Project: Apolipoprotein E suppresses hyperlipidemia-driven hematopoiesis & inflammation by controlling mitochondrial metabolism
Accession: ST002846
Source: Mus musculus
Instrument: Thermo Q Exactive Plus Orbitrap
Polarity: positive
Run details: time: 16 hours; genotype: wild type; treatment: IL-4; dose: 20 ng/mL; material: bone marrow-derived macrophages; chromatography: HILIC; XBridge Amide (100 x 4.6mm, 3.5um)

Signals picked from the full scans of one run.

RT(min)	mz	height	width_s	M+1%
5.81	658.416	2.2e5	8	56
5.81	680.651	2.1e5	7	93
5.81	641.516	2.0e5	9	73
5.81	636.505	2.0e5	9	64
5.81	645.207	1.9e5	8	-
5.81	690.320	1.9e5	9	136
5.81	705.107	1.8e5	14	-
5.81	675.645	1.8e5	9	135
5.81	660.971	1.8e5	10	125
5.81	665.864	1.7e5	10	148
5.81	680.533	1.7e5	10	170
5.81	651.188	1.7e5	10	107
5.81	640.705	1.6e5	8	-
5.81	631.955	1.6e5	7	-
5.81	631.843	1.6e5	9	-
5.81	695.213	1.5e5	7	108
5.81	661.528	1.5e5	7	-
5.81	670.755	1.5e5	9	126
5.81	656.080	1.5e5	7	-
5.81	627.697	1.5e5	7	-
5.81	636.624	1.5e5	9	-
5.81	645.508	1.5e5	10	-
5.81	685.988	1.4e5	5	-
5.81	646.741	1.4e5	8	-
5.81	666.309	1.3e5	10	-
5.81	664.419	1.2e5	12	-
5.81	702.940	1.1e5	10	-
5.81	685.129	1.1e5	15	-
5.81	719.449	1.1e5	9	107
5.81	713.945	1.1e5	10	-
5.81	704.995	1.1e5	10	155
5.81	646.854	1.0e5	7	-
5.81	724.677	1.0e5	8	-
5.81	710.444	1.0e5	14	-
5.81	724.954	1.0e5	9	-
5.81	631.899	9.7e4	10	-
5.81	651.744	9.1e4	7	-
5.81	736.084	9.1e4	9	-
5.81	752.595	8.7e4	12	-
5.81	666.420	8.7e4	12	-
5.81	695.768	8.4e4	8	-
5.81	663.415	8.2e4	7	-
5.81	724.565	7.7e4	8	125
5.81	654.513	7.4e4	7	-
5.81	627.175	6.3e4	10	-
5.81	719.701	5.5e4	10	-
5.84	658.516	3.9e5	7	-
5.84	662.918	3.7e5	8	-
5.84	649.710	3.5e5	10	-
5.84	645.408	3.4e5	7	-
5.84	667.320	3.4e5	10	-
5.84	649.810	3.4e5	7	-
5.84	700.327	3.1e5	9	-
5.84	663.018	3.1e5	7	-
5.84	671.622	3.1e5	8	-
5.84	654.111	3.0e5	12	-
5.84	640.804	3.0e5	7	-
5.84	680.427	2.9e5	10	95
5.84	654.212	2.9e5	8	-
5.84	676.226	2.9e5	8	-
5.84	654.012	2.7e5	7	-
5.84	667.521	2.7e5	8	-
5.84	690.543	2.7e5	10	-
5.84	658.615	2.7e5	7	-
5.84	695.324	2.6e5	9	81
5.84	685.542	2.6e5	14	89
5.84	663.118	2.5e5	8	-
5.84	685.030	2.5e5	10	-
5.84	650.010	2.5e5	7	-
5.84	684.930	2.4e5	8	75
5.84	667.420	2.4e5	8	33
5.84	649.610	2.4e5	7	-
5.84	654.314	2.2e5	12	-
5.84	662.818	2.1e5	10	88
5.84	710.112	2.1e5	10	-
5.84	640.905	2.1e5	10	66
5.84	667.220	2.1e5	10	59
5.84	658.716	2.0e5	8	-
5.84	676.124	2.0e5	8	-
5.84	715.113	2.0e5	9	-
5.84	715.004	1.9e5	7	-
5.84	627.797	1.9e5	8	-
5.84	645.107	1.9e5	8	-
5.84	641.005	1.9e5	10	-
5.84	680.726	1.8e5	8	-
5.84	700.105	1.8e5	8	137
5.84	676.023	1.7e5	14	-
5.84	632.099	1.7e5	7	-
5.84	653.912	1.7e5	9	57
5.84	641.106	1.7e5	8	-
5.84	698.237	1.7e5	7	-
5.84	693.836	1.7e5	7	-
5.84	714.891	1.7e5	7	69
5.84	709.999	1.6e5	10	91
5.84	719.895	1.6e5	10	-
5.84	672.022	1.6e5	8	-
5.84	689.433	1.5e5	10	-
5.84	702.540	1.5e5	8	-
5.84	662.716	1.5e5	10	96
5.84	667.119	1.5e5	8	102
